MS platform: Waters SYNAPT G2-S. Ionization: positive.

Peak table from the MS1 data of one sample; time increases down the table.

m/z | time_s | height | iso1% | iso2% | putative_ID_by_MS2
721.5042 | 72 | 6.4e5 | 44 | 10 |
663.4515 | 72 | 5.9e5 | 41 | 8 | Tris(2,4-di-tert-butylphenyl)phosphate, C42H63O4P [M+H]+
701.4070 | 72 | 2.1e5 | - | - |
607.3883 | 72 | 5.7e4 | - | - |
430.2426 | 76 | 1.4e5 | - | - |
285.2209 | 76 | 2.2e4 | - | - |
267.2101 | 76 | 8.7e3 | - | - |
145.1013 | 76 | 8.3e3 | - | - |
385.2728 | 81 | 1.1e5 | - | - |
119.0855 | 81 | 6.7e4 | - | - |
133.0860 | 81 | 4.3e4 | - | - |
635.4107 | 81 | 3.5e4 | - | - |
195.1227 | 81 | 3.5e4 | - | - |
485.3563 | 81 | 2.9e4 | - | - |
283.1749 | 81 | 2.4e4 | - | - |
442.3641 | 81 | 1.3e4 | - | - |
615.4871 | 81 | 8.4e3 | - | - |
753.4728 | 84 | 5.7e4 | - | - |
709.4483 | 84 | 4.5e4 | - | - |
783.4889 | 84 | 2.3e4 | - | - |
679.4375 | 84 | 1.9e4 | - | - |
739.4586 | 84 | 1.2e4 | - | - |
769.4672 | 90 | 8.8e4 | - | - |
748.5374 | 90 | 6.8e4 | - | - |
309.2208 | 90 | 4.6e4 | - | - |
165.0481 | 90 | 4.5e4 | - | - |
726.4454 | 90 | 2.6e4 | - | - |
282.2788 | 90 | 2.3e4 | - | - |
782.4851 | 93 | 2.7e4 | - | - |
360.3615 | 93 | 2.7e4 | - | - |
284.3310 | 97 | 2.1e5 | - | - |
834.5018 | 97 | 1.1e5 | - | - |
304.2994 | 97 | 1.1e5 | 21 | - |
842.5020 | 97 | 9.6e4 | 25 | - |
332.3306 | 97 | 8.4e4 | 24 | - |
575.5011 | 97 | 3.2e4 | - | - |
240.2322 | 97 | 1.6e4 | - | - |
844.5233 | 102 | 1.0e6 | - | - |
822.5348 | 106 | 1.5e5 | - | - |
779.5391 | 106 | 9.6e4 | - | - |
802.5342 | 106 | 5.5e4 | - | - |
794.5067 | 106 | 4.1e4 | - | - |
793.5531 | 106 | 3.1e4 | - | - |
124.9998 | 106 | 2.0e4 | - | - |
744.5505 | 106 | 1.1e4 | - | - |
816.4948 | 106 | 1.1e4 | - | - |
184.0735 | 111 | 4.9e5 | 4 | - | C5H15NO4P+
478.3277 | 111 | 2.9e5 | - | - |
518.3208 | 111 | 1.2e5 | - | - |
504.3423 | 111 | 4.0e4 | - | - |
599.5009 | 111 | 3.9e4 | - | - |
385.2726 | 111 | 3.7e4 | - | - |
623.5009 | 111 | 3.3e4 | - | - |
784.4954 | 111 | 2.0e4 | - | - |
740.5200 | 111 | 1.2e4 | - | - |
480.2764 | 115 | 5.3e5 | 26 | - |
462.2659 | 115 | 3.1e5 | 25 | - |
498.2863 | 115 | 9.0e4 | - | - |
478.2606 | 115 | 4.1e4 | - | - |
497.3017 | 115 | 2.9e4 | - | - |
460.2503 | 115 | 2.6e4 | 30 | - |
321.1305 | 115 | 2.3e4 | - | - |
450.2660 | 115 | 1.4e4 | - | - |
335.2363 | 115 | 1.1e4 | - | - |
515.3120 | 115 | 1.1e4 | - | - |
246.1812 | 115 | 1.0e4 | - | - |
327.2007 | 115 | 9.9e3 | - | - |
496.2711 | 120 | 1.1e5 | 28 | - |
552.2367 | 120 | 2.8e4 | 30 | - |
644.3734 | 120 | 1.5e4 | - | - |
590.1932 | 120 | 1.1e4 | - | - |
277.1045 | 120 | 8.4e3 | - | - |
664.3420 | 123 | 1.2e4 | 32 | - |
153.0660 | 136 | 1.8e4 | - | - |
136.0394 | 136 | 1.7e4 | - | - |
250.0934 | 141 | 9.0e4 | 11 | - |
136.0619 | 141 | 5.5e4 | 7 | - | C5H6N5+
717.3639 | 141 | 2.4e4 | 31 | 15 |
761.3901 | 141 | 2.0e4 | 34 | - |
673.3382 | 141 | 2.0e4 | 30 | 15 |
267.1448 | 141 | 1.1e4 | 20 | - |
740.4605 | 141 | 9.6e3 | 37 | - |
696.4353 | 141 | 9.5e3 | - | - |
805.4163 | 144 | 1.8e4 | 41 | - |
849.4427 | 144 | 1.5e4 | - | - |
784.4875 | 144 | 9.4e3 | 34 | - |
285.0976 | 149 | 2.1e4 | 17 | - |
576.2344 | 153 | 8.0e4 | 28 | 15 |
560.2604 | 153 | 1.4e4 | 33 | - |
616.3431 | 153 | 9.6e3 | 31 | - |
462.2660 | 157 | 2.1e6 | 26 | 7 |
554.2526 | 157 | 5.4e5 | 26 | 13 |
480.2762 | 157 | 3.5e5 | 25 | 7 |
337.2521 | 157 | 2.1e5 | 22 | 3 |
592.2085 | 157 | 1.4e5 | 26 | 20 |
538.2783 | 157 | 9.5e4 | 28 | 9 |
319.2414 | 157 | 6.3e4 | 23 | 4 |
536.2422 | 157 | 3.5e4 | 29 | 15 |
209.1324 | 157 | 3.0e4 | 20 | - |
574.3496 | 157 | 3.0e4 | 31 | - |
167.0926 | 157 | 2.3e4 | 12 | 19 |
520.2681 | 157 | 2.0e4 | 29 | - |
429.2388 | 157 | 1.8e4 | 28 | 12 |
448.3406 | 157 | 1.7e4 | 37 | - |
227.1430 | 157 | 1.5e4 | 17 | - |
632.4022 | 157 | 1.3e4 | - | - |
518.2317 | 157 | 1.2e4 | 27 | - |
413.2648 | 157 | 1.0e4 | 25 | - |
126.0220 | 157 | 9.1e3 | - | - |
502.2579 | 157 | 8.3e3 | - | - |
612.3054 | 157 | 8.3e3 | - | - |
484.2474 | 157 | 7.9e3 | - | - |
426.3561 | 162 | 2.4e4 | 29 | - |
424.3407 | 165 | 2.5e4 | 29 | - |
400.3408 | 165 | 1.7e4 | 24 | - |
796.5222 | 174 | 3.5e4 | 46 | 31 |
844.5224 | 174 | 3.2e4 | 48 | 34 |
820.5218 | 174 | 2.1e4 | 47 | - |
818.5060 | 174 | 8.9e3 | - | - |
137.0458 | 183 | 1.1e4 | - | - |
498.2863 | 186 | 3.1e4 | 27 | 8 |
794.1900 | 186 | 7.9e3 | - | - |
568.3378 | 195 | 1.8e5 | 30 | 11 | LPC 22:6, C30H50NO7P [M+H]+
544.3374 | 195 | 1.6e5 | 27 | - | LPC 20:4, C28H50NO7P [M+H]+
550.3274 | 195 | 7.7e3 | 35 | - |
524.3690 | 200 | 2.7e5 | 25 | 4 | LPC 18:0, C26H54NO7P [M+H]+
522.3530 | 200 | 2.4e5 | 25 | - |
442.3507 | 200 | 2.3e4 | 29 | - |
564.3244 | 200 | 9.1e3 | 24 | - |
506.3582 | 200 | 8.8e3 | 28 | - |
520.3377 | 204 | 4.5e5 | 25 | - | LPC 18:2, C26H50NO7P [M+H]+
184.0734 | 204 | 6.2e4 | 5 | - |
502.3274 | 204 | 1.3e4 | 32 | - |
510.3531 | 204 | 1.1e4 | 27 | - |
496.3384 | 208 | 1.5e6 | 24 | 4 | LPC 16:0, C24H50NO7P [M+H]+
478.3277 | 208 | 4.9e4 | 25 | 4 |
440.3354 | 208 | 1.1e4 | 28 | - |
497.3027 | 208 | 7.7e3 | - | - |
494.3223 | 212 | 3.6e4 | 28 | - |
496.2709 | 212 | 2.6e4 | 31 | - |
478.2608 | 212 | 1.2e4 | 29 | - |
552.2364 | 212 | 1.1e4 | 29 | - |
416.3356 | 212 | 9.0e3 | 27 | - |
526.2908 | 221 | 3.0e4 | 29 | 9 |
564.2466 | 221 | 7.7e3 | 38 | - |
502.2908 | 224 | 2.7e4 | 31 | 20 |
482.3222 | 224 | 1.8e4 | 25 | - |
540.2463 | 224 | 8.2e3 | - | - |
480.3072 | 229 | 1.2e4 | 26 | - |
478.2905 | 233 | 8.1e3 | 38 | - |
136.0619 | 238 | 1.2e5 | - | - |
268.1038 | 238 | 9.8e4 | 11 | - |
454.2913 | 238 | 2.8e4 | 23 | 5 |
492.2467 | 238 | 2.2e4 | 27 | - |
313.2732 | 238 | 1.5e4 | 19 | - |
844.5225 | 238 | 1.2e4 | - | - |
436.2810 | 238 | 1.2e4 | 22 | - |
530.2021 | 238 | 1.2e4 | - | - |
476.2738 | 238 | 1.0e4 | 27 | - |
820.5215 | 238 | 8.0e3 | 44 | - |
514.2286 | 238 | 8.0e3 | 21 | - |
534.2937 | 242 | 7.6e5 | 23 | 9 |
518.3199 | 242 | 2.7e5 | 23 | - |
558.2936 | 242 | 2.3e5 | 24 | - |
562.3241 | 242 | 1.7e5 | 24 | 11 |
560.3076 | 242 | 1.4e5 | 25 | - |
606.2936 | 242 | 1.1e5 | 30 | 16 |
542.3198 | 242 | 8.1e4 | 27 | - |
582.2934 | 242 | 8.1e4 | 28 | 24 |
546.3504 | 242 | 6.6e4 | 27 | 6 |
459.2466 | 242 | 3.0e4 | 29 | - |
104.1071 | 242 | 3.0e4 | 7 | - |
566.3196 | 242 | 2.9e4 | 31 | - |
475.2204 | 242 | 1.9e4 | 25 | 14 |
532.2781 | 242 | 1.8e4 | 29 | - |
113.0347 | 242 | 1.7e4 | - | - |
796.5222 | 242 | 1.5e4 | 47 | - |
483.2466 | 242 | 1.3e4 | 35 | - |
580.2779 | 242 | 9.9e3 | 28 | - |
516.3022 | 242 | 8.1e3 | 36 | - |
590.3196 | 245 | 3.7e4 | 32 | - |
499.2204 | 245 | 9.4e3 | 32 | - |
267.0585 | 245 | 8.4e3 | - | - |
527.0914 | 245 | 7.6e3 | 24 | - |
592.2086 | 250 | 1.7e5 | 25 | 21 |
576.2346 | 250 | 1.2e5 | 27 | 15 |
560.2607 | 250 | 2.0e4 | 25 | 11 |
302.1955 | 250 | 1.4e4 | 17 | - |
536.2423 | 254 | 1.1e4 | 33 | 21 |
462.2659 | 259 | 8.0e5 | 26 | 7 |
337.2519 | 259 | 8.0e4 | 24 | - |
319.2415 | 259 | 2.5e4 | 25 | - |
209.1324 | 259 | 1.0e4 | 19 | - |
652.3349 | 263 | 3.1e4 | 39 | 14 |
137.0462 | 268 | 3.0e6 | 5 | - |
119.0353 | 268 | 7.5e4 | 6 | - |
110.0350 | 268 | 6.5e4 | 5 | - |
159.0276 | 268 | 1.0e4 | - | - |
120.0194 | 268 | 9.1e3 | - | - |
235.0136 | 275 | 8.8e3 | - | - |
570.2804 | 288 | 4.4e4 | 31 | 10 |
608.2358 | 288 | 1.0e4 | 26 | - |
552.2699 | 288 | 8.9e3 | 31 | - |
526.3115 | 292 | 2.0e4 | 27 | - |
333.3339 | 292 | 1.7e4 | - | - |
176.1280 | 292 | 1.4e4 | - | - |
508.3015 | 292 | 8.8e3 | 28 | - |
240.1020 | 297 | 4.0e5 | 14 | 1 |
160.0759 | 297 | 5.1e4 | - | - |
173.0711 | 297 | 1.0e4 | - | - |
546.2809 | 301 | 2.1e4 | 27 | 19 |
332.2424 | 301 | 1.4e4 | 21 | - |
355.2625 | 304 | 5.9e4 | 26 | 3 |
373.2728 | 304 | 2.8e4 | 24 | - |
166.0723 | 304 | 2.7e4 | 7 | - | C6H8N5O+
136.0620 | 304 | 1.6e4 | - | - |
268.1037 | 304 | 1.4e4 | - | - |
431.2754 | 304 | 1.2e4 | 38 | - |
260.1853 | 304 | 9.5e3 | 21 | - |
391.2832 | 304 | 7.9e3 | - | - |
377.1447 | 309 | 1.1e5 | 18 | - | C17H21N4O6+
126.0663 | 309 | 4.8e4 | - | - |
226.1801 | 309 | 9.9e3 | - | - |
297.1229 | 309 | 9.0e3 | - | - |
315.1337 | 309 | 8.7e3 | - | - |
209.1536 | 309 | 8.1e3 | - | - |
415.1002 | 313 | 4.2e4 | 19 | 10 |
240.2321 | 313 | 1.4e4 | 19 | - |
399.1265 | 313 | 8.3e3 | - | - |
447.2492 | 313 | 8.1e3 | 23 | - |
265.1115 | 313 | 7.6e3 | - | - |
341.3045 | 318 | 1.9e5 | 21 | 3 |
603.2908 | 318 | 1.4e5 | 30 | 10 |
583.3222 | 318 | 1.2e5 | 26 | 6 |
565.3115 | 318 | 1.0e5 | 29 | 6 |
639.2878 | 318 | 5.3e4 | 29 | 13 |
361.2728 | 318 | 4.0e4 | 24 | - | C23H37O3+
534.2937 | 318 | 3.6e4 | 25 | - |
623.3138 | 318 | 2.8e4 | 29 | - |
246.1811 | 318 | 2.4e4 | 16 | - |
585.2800 | 318 | 1.4e4 | 33 | - |
269.2261 | 318 | 1.2e4 | 22 | - |
562.3236 | 318 | 8.4e3 | - | - |
659.2564 | 322 | 3.7e4 | 31 | - |
621.3005 | 322 | 2.4e4 | 33 | - |
758.2190 | 322 | 1.9e4 | 73 | - |
643.2833 | 322 | 1.9e4 | 29 | 21 |
661.2659 | 322 | 1.3e4 | - | - |
832.2379 | 322 | 1.3e4 | 81 | 78 |
558.2934 | 322 | 1.1e4 | - | - |
339.2887 | 326 | 2.3e4 | 21 | - |
316.2113 | 326 | 2.0e4 | 20 | - |
581.3066 | 326 | 1.4e4 | - | - |
563.2955 | 326 | 1.1e4 | 31 | - |
332.3306 | 330 | 6.9e4 | - | - |
360.3618 | 330 | 1.1e4 | - | - |
208.1696 | 330 | 1.0e4 | 18 | - |
304.2995 | 334 | 3.7e4 | 23 | - | C21H38N [M]+
313.2734 | 339 | 6.2e4 | 22 | - |
555.2906 | 339 | 3.1e4 | 29 | - |
537.2807 | 339 | 3.0e4 | - | - |
611.2565 | 339 | 1.8e4 | 29 | - |
207.1128 | 342 | 1.4e4 | 12 | - |
595.2827 | 342 | 1.1e4 | 31 | - |
160.1334 | 347 | 1.0e5 | 8 | - |
101.0597 | 347 | 4.1e4 | - | - |
187.1443 | 347 | 9.2e3 | - | - |
102.0915 | 347 | 8.5e3 | - | - |
313.0847 | 351 | 1.9e4 | 14 | - |
208.0426 | 351 | 1.8e4 | 11 | - |
351.0403 | 351 | 1.1e4 | - | - |
246.1700 | 355 | 1.1e5 | 11 | 2 |
304.2116 | 355 | 1.9e4 | 16 | - |
187.0966 | 355 | 1.1e4 | 11 | - |
290.1596 | 368 | 1.2e5 | 13 | 2 |
173.1286 | 368 | 1.8e4 | 9 | - |
654.1301 | 368 | 1.2e4 | 39 | 42 |
302.1956 | 368 | 1.2e4 | 19 | - |
570.2808 | 371 | 4.6e4 | 29 | 11 | C28H45NO9P+
546.2804 | 371 | 2.5e4 | - | - |
526.3119 | 371 | 2.0e4 | 26 | - |
608.2350 | 371 | 9.7e3 | 27 | - |
508.3018 | 371 | 8.9e3 | - | - |
552.2700 | 371 | 8.6e3 | - | - |
341.3045 | 376 | 8.1e4 | 20 | 2 |
603.2907 | 376 | 7.6e4 | 30 | 10 |
583.3225 | 376 | 6.6e4 | 29 | 6 |
565.3116 | 376 | 5.0e4 | 24 | - |
639.2874 | 376 | 2.1e4 | 29 | 9 |
659.2567 | 376 | 2.0e4 | 29 | - |
361.2729 | 376 | 1.9e4 | 31 | - |
623.3143 | 376 | 1.9e4 | 28 | - |
643.2839 | 376 | 1.5e4 | 31 | - |
621.3011 | 376 | 1.4e4 | 26 | - |
661.2676 | 376 | 9.8e3 | 16 | - |
137.0462 | 380 | 2.8e6 | 5 | - |
307.0436 | 380 | 1.6e6 | 10 | 7 |
291.0698 | 380 | 3.4e5 | 10 | 1 | C10H12N4NaO5+
559.1490 | 380 | 1.7e5 | 22 | 4 | C20H24N8NaO10+
159.0280 | 380 | 1.0e5 | 6 | - |
175.0017 | 380 | 7.7e4 | 5 | 6 |
119.0354 | 380 | 6.4e4 | 6 | - |
110.0351 | 380 | 5.7e4 | 4 | - |
269.0876 | 380 | 8.7e3 | - | - |
843.1945 | 380 | 8.6e3 | 40 | - |
339.2890 | 380 | 8.3e3 | 28 | - |
313.2734 | 384 | 1.8e4 | 20 | - |
555.2916 | 384 | 1.3e4 | 32 | - |
329.0253 | 384 | 1.2e4 | - | - |
344.9990 | 384 | 1.1e4 | - | - |
537.2802 | 384 | 1.1e4 | 26 | - |
232.1543 | 392 | 9.0e4 | 12 | 1 |
173.0807 | 392 | 1.0e4 | - | - |
120.0811 | 397 | 3.7e5 | 8 | - | C8H10N+
103.0544 | 397 | 4.7e4 | 10 | - |
150.0776 | 397 | 3.0e4 | - | - |
282.1193 | 397 | 2.3e4 | 16 | - |
166.0863 | 397 | 1.3e4 | - | - |
288.1802 | 397 | 1.0e4 | 19 | - |
241.9981 | 397 | 8.8e3 | - | - |
462.2657 | 400 | 1.3e5 | 27 | 10 |
382.1783 | 400 | 2.7e4 | 22 | - |
480.2759 | 400 | 2.4e4 | 30 | - |
338.1889 | 400 | 1.6e4 | 21 | - |
536.2418 | 400 | 1.4e4 | - | - |
337.2518 | 400 | 1.2e4 | - | - |
554.2532 | 400 | 1.0e4 | 34 | - |
282.0480 | 400 | 9.7e3 | - | - |
558.2241 | 400 | 8.9e3 | - | - |
574.1983 | 400 | 8.5e3 | - | - |
520.2679 | 400 | 7.7e3 | - | - |
188.0706 | 405 | 2.6e5 | 10 | - |
146.0602 | 405 | 1.5e5 | 8 | - |
118.0653 | 405 | 5.3e4 | 8 | - |
144.0808 | 405 | 4.6e4 | 10 | - |
170.0600 | 405 | 2.1e4 | - | - |
159.0917 | 405 | 1.8e4 | 11 | - |
132.0809 | 405 | 1.0e4 | 16 | - |
143.0727 | 405 | 8.6e3 | - | - |
142.0651 | 405 | 7.5e3 | - | - |
158.1177 | 409 | 1.5e6 | 7 | 1 |
196.0734 | 409 | 6.7e4 | 9 | 7 |
420.1339 | 409 | 3.9e4 | 23 | 12 |
337.2092 | 409 | 3.6e4 | - | - |
180.0996 | 409 | 2.7e4 | - | - |
301.1428 | 417 | 3.0e4 | 13 | - |
230.0696 | 417 | 1.9e4 | - | - |
323.1243 | 417 | 9.4e3 | - | - |
332.2060 | 417 | 8.1e3 | - | - |
278.1313 | 417 | 7.9e3 | 14 | - |
260.0526 | 421 | 2.3e4 | - | - |
246.1808 | 421 | 2.2e4 | 15 | - |
357.2484 | 421 | 1.4e4 | 22 | - |
244.0790 | 426 | 2.0e5 | 8 | - |
153.0408 | 426 | 1.2e5 | 6 | - |
228.9523 | 426 | 3.6e4 | - | - |
276.1801 | 426 | 3.4e4 | 15 | - |
136.0141 | 426 | 3.4e4 | - | - |
159.1129 | 426 | 1.6e4 | - | - |
110.0349 | 426 | 1.6e4 | - | - |
226.0683 | 426 | 1.3e4 | - | - |
200.1279 | 426 | 1.2e4 | - | - |
496.3377 | 426 | 1.2e4 | 24 | - |
534.2936 | 426 | 1.1e4 | 27 | - |
514.3330 | 426 | 9.9e3 | - | - |
430.3148 | 426 | 9.0e3 | - | - |
301.2159 | 426 | 8.8e3 | 24 | - |
251.0083 | 426 | 8.2e3 | - | - |
144.1023 | 430 | 1.3e6 | - | - |
182.0578 | 430 | 3.2e5 | 7 | - |
166.0840 | 430 | 1.5e5 | - | - |
283.1623 | 434 | 6.5e4 | - | - |
118.0866 | 438 | 1.0e6 | 5 | - |
156.0422 | 438 | 3.3e5 | 4 | 7 |
140.0683 | 438 | 2.2e5 | 5 | - |
257.1469 | 438 | 1.8e5 | 10 | 1 |
322.0543 | 438 | 5.6e4 | 14 | 8 |
135.0302 | 438 | 3.6e4 | - | - |
218.1385 | 438 | 3.6e4 | 11 | - |
112.0525 | 438 | 2.7e4 | 6 | - |
306.0805 | 438 | 2.3e4 | - | - |
216.0544 | 438 | 1.6e4 | - | - |
153.0593 | 438 | 1.6e4 | - | - |
273.1209 | 438 | 1.2e4 | - | - | C10H22KN2O4+
132.1021 | 438 | 9.2e3 | - | - |
235.1654 | 443 | 7.8e3 | - | - |
104.1071 | 455 | 2.4e5 | 5 | - |
282.0669 | 463 | 7.8e3 | - | - |
200.1217 | 466 | 2.7e4 | 10 | - |
229.1546 | 466 | 2.3e4 | 15 | - |
141.0481 | 466 | 2.0e4 | - | - |
126.0222 | 471 | 1.8e5 | 4 | 5 |
108.0115 | 471 | 2.8e4 | - | - |
789.0460 | 471 | 1.9e4 | 33 | 39 |
376.0502 | 471 | 1.2e4 | - | - |
523.0455 | 471 | 7.9e3 | - | - |
773.0745 | 475 | 1.8e5 | 18 | 29 |
216.1704 | 475 | 4.8e4 | - | - |
251.0363 | 475 | 2.0e4 | - | - |
539.0194 | 475 | 1.8e4 | - | - |
